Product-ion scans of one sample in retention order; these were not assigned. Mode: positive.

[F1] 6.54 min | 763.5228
- 121.105 (10);
- 133.113 (8);
- 280.122 (9);
- 285.247 (11);
- 403.289 (8);
- 523.127 (8);
- 560.740 (9);
- 729.515 (9);
- 760.436 (9);
- 763.533 (100)

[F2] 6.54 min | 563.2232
- 123.113 (8);
- 210.771 (10);
- 244.143 (8);
- 288.925 (8);
- 322.179 (8);
- 351.187 (8);
- 430.918 (9);
- 507.688 (8);
- 561.233 (100);
- 561.384 (12)

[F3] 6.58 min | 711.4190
- 183.106 (99);
- 184.114 (74);
- 255.155 (80);
- 361.194 (76);
- 396.245 (80);
- 547.457 (82);
- 549.429 (79);
- 691.856 (100);
- 708.355 (89);
- 709.372 (99)

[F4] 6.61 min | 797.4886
- 185.131 (9);
- 212.076 (10);
- 240.888 (9);
- 288.272 (12);
- 378.319 (10);
- 450.724 (9);
- 469.278 (18);
- 569.287 (10);
- 761.591 (9);
- 797.499 (100)

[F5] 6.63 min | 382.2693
- 131.043 (4);
- 165.055 (5);
- 165.990 (5);
- 248.197 (4);
- 285.124 (4);
- 318.273 (5);
- 319.295 (5);
- 367.248 (7);
- 379.226 (5);
- 382.273 (100)

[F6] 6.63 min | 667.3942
- 134.998 (5);
- 146.074 (5);
- 199.060 (5);
- 199.096 (5);
- 213.074 (5);
- 230.101 (4);
- 306.119 (5);
- 425.321 (5);
- 663.460 (8);
- 667.402 (100)

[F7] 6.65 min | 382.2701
- 195.136 (1);
- 242.268 (2);
- 318.276 (4);
- 319.273 (1);
- 325.776 (2);
- 336.733 (1);
- 347.185 (1);
- 371.215 (1);
- 380.249 (1);
- 382.275 (100)

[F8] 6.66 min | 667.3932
- 155.966 (7);
- 158.965 (6);
- 228.140 (7);
- 235.122 (7);
- 241.061 (8);
- 644.768 (7);
- 645.304 (8);
- 663.442 (11);
- 664.432 (7);
- 667.401 (100)

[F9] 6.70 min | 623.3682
- 219.119 (4);
- 226.951 (4);
- 277.218 (4);
- 285.240 (6);
- 321.202 (11);
- 322.207 (9);
- 425.325 (4);
- 620.418 (6);
- 621.418 (5);
- 623.376 (100)

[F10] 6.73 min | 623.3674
- 97.030 (5);
- 158.964 (5);
- 311.948 (5);
- 371.214 (5);
- 376.815 (6);
- 424.431 (7);
- 460.444 (7);
- 621.379 (5);
- 621.421 (12);
- 623.375 (100)

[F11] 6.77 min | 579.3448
- 153.057 (4);
- 158.021 (4);
- 189.128 (4);
- 213.150 (4);
- 275.197 (3);
- 328.252 (4);
- 478.216 (3);
- 527.492 (4);
- 559.420 (4);
- 579.349 (100)

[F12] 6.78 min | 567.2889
- 340.193 (5);
- 421.238 (5);
- 422.246 (10);
- 436.249 (5);
- 463.271 (6);
- 465.236 (8);
- 479.244 (7);
- 494.267 (9);
- 565.369 (32);
- 567.294 (100)

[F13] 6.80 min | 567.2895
- 199.096 (3);
- 226.951 (3);
- 421.232 (4);
- 460.858 (3);
- 494.271 (5);
- 516.113 (3);
- 529.785 (2);
- 549.443 (3);
- 565.369 (21);
- 567.295 (100)

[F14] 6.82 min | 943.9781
- 265.962 (12);
- 313.271 (12);
- 316.286 (10);
- 389.083 (12);
- 394.125 (11);
- 465.347 (11);
- 468.241 (11);
- 479.370 (12);
- 696.891 (11);
- 943.985 (100)

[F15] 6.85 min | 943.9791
- 226.956 (15);
- 228.958 (10);
- 229.145 (10);
- 351.251 (10);
- 563.859 (9);
- 624.498 (9);
- 666.656 (10);
- 750.570 (10);
- 858.809 (10);
- 943.992 (100)

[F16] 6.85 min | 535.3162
- 95.964 (6);
- 125.055 (6);
- 134.084 (6);
- 289.117 (6);
- 377.124 (6);
- 429.931 (6);
- 431.736 (7);
- 515.299 (6);
- 533.313 (7);
- 535.322 (100)

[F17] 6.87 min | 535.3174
- 139.074 (6);
- 188.155 (8);
- 237.115 (6);
- 251.083 (7);
- 329.147 (7);
- 383.719 (6);
- 429.316 (6);
- 532.341 (9);
- 532.845 (8);
- 535.321 (100)

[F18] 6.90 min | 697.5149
- 247.167 (11);
- 625.479 (14);
- 626.489 (13);
- 643.494 (27);
- 644.496 (11);
- 661.505 (73);
- 662.504 (29);
- 679.515 (26);
- 680.522 (10);
- 697.520 (100)

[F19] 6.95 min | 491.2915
- 220.938 (9);
- 228.095 (13);
- 239.091 (7);
- 288.917 (8);
- 293.206 (8);
- 317.318 (11);
- 342.190 (7);
- 356.827 (9);
- 379.205 (8);
- 491.297 (100)

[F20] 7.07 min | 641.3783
- 109.102 (4);
- 117.095 (4);
- 230.141 (5);
- 285.243 (5);
- 413.176 (6);
- 469.280 (4);
- 471.281 (4);
- 639.325 (4);
- 639.405 (15);
- 641.385 (100)

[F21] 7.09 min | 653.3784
- 211.202 (4);
- 243.078 (4);
- 285.241 (6);
- 425.176 (4);
- 426.179 (4);
- 469.275 (14);
- 470.278 (2);
- 491.314 (3);
- 633.404 (2);
- 653.386 (100)

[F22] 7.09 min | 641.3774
- 155.105 (5);
- 229.139 (6);
- 243.081 (5);
- 250.147 (5);
- 285.241 (6);
- 413.179 (11);
- 469.275 (20);
- 470.280 (6);
- 639.405 (15);
- 641.385 (100)

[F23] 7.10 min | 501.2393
- 145.097 (11);
- 321.180 (19);
- 381.200 (45);
- 382.210 (13);
- 383.209 (11);
- 413.227 (15);
- 441.222 (100);
- 442.226 (34);
- 443.223 (10);
- 501.245 (69)

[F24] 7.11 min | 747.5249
- 229.154 (87);
- 242.110 (90);
- 253.054 (100);
- 413.202 (94);
- 540.837 (92);
- 545.266 (92);
- 558.230 (87);
- 564.454 (90);
- 666.683 (90);
- 716.435 (90)

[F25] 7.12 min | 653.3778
- 207.098 (2);
- 243.085 (1);
- 285.241 (4);
- 286.246 (2);
- 425.181 (4);
- 452.345 (1);
- 469.276 (7);
- 470.278 (4);
- 472.278 (1);
- 653.386 (100)

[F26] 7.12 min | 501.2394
- 109.100 (10);
- 321.181 (31);
- 353.205 (12);
- 381.201 (56);
- 382.206 (13);
- 413.230 (15);
- 441.224 (93);
- 442.226 (27);
- 443.230 (10);
- 501.245 (100)

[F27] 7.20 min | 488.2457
- 147.030 (100);
- 147.103 (84);
- 287.127 (86);
- 318.236 (87);
- 331.161 (73);
- 384.238 (75);
- 426.250 (89);
- 435.300 (89);
- 443.196 (95);
- 467.353 (87)

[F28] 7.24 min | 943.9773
- 163.151 (11);
- 403.037 (11);
- 416.311 (13);
- 429.131 (11);
- 631.320 (13);
- 632.334 (11);
- 694.749 (10);
- 940.541 (15);
- 941.442 (12);
- 941.544 (100)

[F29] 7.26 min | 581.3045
- 421.233 (6);
- 422.247 (4);
- 479.237 (3);
- 480.246 (2);
- 494.268 (7);
- 495.268 (2);
- 507.275 (3);
- 553.277 (5);
- 554.278 (3);
- 581.311 (100)

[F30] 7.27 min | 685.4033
- 171.101 (3);
- 313.276 (3);
- 429.168 (7);
- 497.306 (13);
- 498.304 (8);
- 499.307 (2);
- 507.361 (4);
- 508.366 (3);
- 683.431 (8);
- 685.413 (100)

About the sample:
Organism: Cyanobacteria
Instrument: maXis
Preparation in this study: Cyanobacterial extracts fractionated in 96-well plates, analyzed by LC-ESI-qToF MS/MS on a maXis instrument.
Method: LC-ESI-qToF MS/MS, maXis
Title: Cyanobacteria
